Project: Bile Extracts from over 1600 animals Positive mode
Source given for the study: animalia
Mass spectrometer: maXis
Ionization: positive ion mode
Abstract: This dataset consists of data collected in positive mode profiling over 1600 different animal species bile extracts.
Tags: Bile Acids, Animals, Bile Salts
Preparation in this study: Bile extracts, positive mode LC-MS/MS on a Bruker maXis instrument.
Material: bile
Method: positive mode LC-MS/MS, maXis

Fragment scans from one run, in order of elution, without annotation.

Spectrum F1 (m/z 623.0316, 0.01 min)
Product m/z|int
289.938|6
331.954|13
351.961|9
393.969|25
413.976|13
415.973|14
455.987|21
475.994|22
477.989|41
478.989|6
540.006|100
541.013|10
558.016|34
623.031|91

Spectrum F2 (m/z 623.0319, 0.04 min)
Product m/z|int
289.943|7
331.954|14
351.960|12
353.954|7
393.970|27
413.975|15
415.973|16
455.987|23
475.994|26
477.989|37
540.007|100
541.008|15
558.015|35
623.031|97

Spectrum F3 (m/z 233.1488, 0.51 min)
Product m/z|int
102.058|7
110.071|6
129.099|7
130.048|5
132.101|5
152.073|19
158.063|28
164.116|8
173.091|6
176.080|5
185.105|7
187.088|100
188.089|16
195.102|7

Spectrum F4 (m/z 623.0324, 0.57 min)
Product m/z|int
287.948|6
331.954|10
351.960|9
393.971|26
413.976|15
415.973|12
455.985|20
457.984|6
475.995|22
477.990|39
540.006|100
541.009|13
558.017|34
623.032|95

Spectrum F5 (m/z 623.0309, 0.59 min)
Product m/z|int
289.943|9
331.952|11
351.958|8
393.970|20
413.973|11
415.969|12
455.988|17
457.979|8
475.994|25
477.987|42
540.007|100
541.009|14
558.015|35
623.031|96

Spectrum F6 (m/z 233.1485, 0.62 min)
Product m/z|int
127.090|4
130.065|23
146.056|7
152.074|4
157.073|8
158.060|64
159.062|11
159.093|4
160.071|6
185.069|4
187.086|100
188.091|20

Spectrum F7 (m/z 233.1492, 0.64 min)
Product m/z|int
99.094|5
116.058|5
130.064|22
131.063|6
132.042|7
146.057|11
158.060|57
159.067|14
159.092|8
160.073|7
187.087|100
187.151|4
188.091|19
211.940|5

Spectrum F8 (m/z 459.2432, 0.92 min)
Product m/z|int
132.101|5
142.122|7
148.060|7
155.078|5
187.148|17
199.078|5
199.108|5
221.035|6
230.116|6
244.124|5
245.114|100
246.117|17
247.118|5
327.082|5

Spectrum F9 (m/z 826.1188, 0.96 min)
Product m/z|int
188.069|35
205.096|14
622.030|100
623.024|12

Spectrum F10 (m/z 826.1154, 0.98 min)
Product m/z|int
188.069|48
189.074|9
205.097|15
621.910|10
622.029|100
623.031|14

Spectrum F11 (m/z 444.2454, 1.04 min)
Product m/z|int
120.082|7
141.066|25
166.041|7
167.082|12
169.098|6
182.056|6
188.073|9
189.086|8
201.124|14
212.099|18
215.137|100
245.117|20
286.165|9
337.206|6

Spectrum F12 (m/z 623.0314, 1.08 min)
Product m/z|int
289.942|6
331.955|14
351.958|9
393.971|26
413.978|14
415.972|20
455.986|20
457.982|7
475.993|24
477.990|39
540.006|100
541.007|14
558.018|33
623.031|97

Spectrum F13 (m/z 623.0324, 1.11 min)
Product m/z|int
289.942|7
331.953|14
351.959|9
393.971|23
413.979|14
415.972|14
455.990|20
457.986|7
475.991|24
477.989|37
540.005|100
541.005|12
558.015|33
623.031|79

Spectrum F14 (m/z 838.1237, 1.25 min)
Product m/z|int
144.081|35
145.088|8
217.098|40
218.104|7
621.910|6
622.030|100
622.955|7
623.035|12

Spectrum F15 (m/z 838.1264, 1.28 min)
Product m/z|int
144.080|24
217.097|41
622.028|100
623.036|14

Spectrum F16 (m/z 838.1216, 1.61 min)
Product m/z|int
144.080|31
217.096|28
622.031|100
623.030|13

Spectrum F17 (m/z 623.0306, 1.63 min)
Product m/z|int
289.943|9
331.952|12
351.960|8
393.969|23
413.976|13
415.970|15
455.987|18
457.985|7
475.994|22
477.989|40
540.006|100
541.006|13
558.018|36
623.031|99

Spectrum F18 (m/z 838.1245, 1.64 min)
Product m/z|int
144.079|26
217.095|26
622.030|100
623.031|12

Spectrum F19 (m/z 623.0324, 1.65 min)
Product m/z|int
289.945|8
331.954|11
351.957|8
393.972|23
413.978|16
415.974|16
455.989|23
457.981|6
475.992|24
477.989|39
540.006|100
541.009|13
558.018|38
623.032|97

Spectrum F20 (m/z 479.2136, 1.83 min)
Product m/z|int
120.079|47
148.064|7
157.096|11
162.090|6
169.115|5
207.105|13
217.091|6
227.101|7
235.127|5
245.047|13
245.112|100
245.195|6
246.108|9
332.146|11

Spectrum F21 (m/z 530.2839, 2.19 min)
Product m/z|int
157.104|10
157.133|44
158.140|6
171.119|7
181.096|8
185.089|6
185.127|20
199.101|6
227.094|6
240.178|6
245.114|100
246.119|20
328.159|6
346.118|6

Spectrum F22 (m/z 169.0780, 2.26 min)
Product m/z|int
115.056|21
118.966|3
137.074|3
140.045|3
142.045|5
142.067|7
169.076|100

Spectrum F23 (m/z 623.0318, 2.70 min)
Product m/z|int
289.945|7
331.955|13
351.958|8
393.972|24
413.977|15
415.973|17
455.986|21
457.982|7
475.994|22
477.990|39
540.005|100
541.012|13
558.016|32
623.033|87

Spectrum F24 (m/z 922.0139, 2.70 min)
Product m/z|int
204.087|1
245.105|1
301.023|2
301.073|14
302.040|2
302.073|2
303.080|1
304.068|1
565.962|1
634.002|1
677.991|2
789.943|1
789.981|1
922.016|100

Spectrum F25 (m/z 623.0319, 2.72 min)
Product m/z|int
289.942|7
331.952|14
351.959|9
393.972|24
413.976|16
415.975|14
455.986|22
457.984|7
475.993|23
477.990|38
540.006|100
541.012|12
558.015|33
623.032|86

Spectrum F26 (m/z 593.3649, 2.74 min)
Product m/z|int
126.054|12
167.110|6
185.161|8
187.105|44
195.087|5
195.113|29
196.119|6
213.155|10
215.138|9
284.160|100
285.161|15
381.213|90
382.214|22
383.231|5

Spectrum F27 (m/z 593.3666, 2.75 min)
Product m/z|int
126.054|15
167.119|8
185.164|15
187.106|53
188.106|5
195.111|29
213.160|13
284.159|100
285.163|18
381.212|99
382.216|22

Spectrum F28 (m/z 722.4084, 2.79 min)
Product m/z|int
169.100|8
195.110|7
213.159|5
245.109|31
246.114|5
266.148|29
267.151|5
316.150|10
413.202|20
414.201|6
510.152|7
510.251|100
511.259|32

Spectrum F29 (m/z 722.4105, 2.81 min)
Product m/z|int
185.164|7
195.116|10
211.146|6
213.161|12
238.155|9
245.114|35
266.147|37
267.153|10
316.153|9
413.206|29
510.138|7
510.256|100
511.256|26
552.302|6

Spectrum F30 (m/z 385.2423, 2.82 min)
Product m/z|int
129.100|9
139.089|8
144.081|10
156.077|7
157.106|8
166.052|8
169.102|7
169.131|8
211.143|8
215.141|22
227.092|9
229.153|100
286.176|10
313.091|9
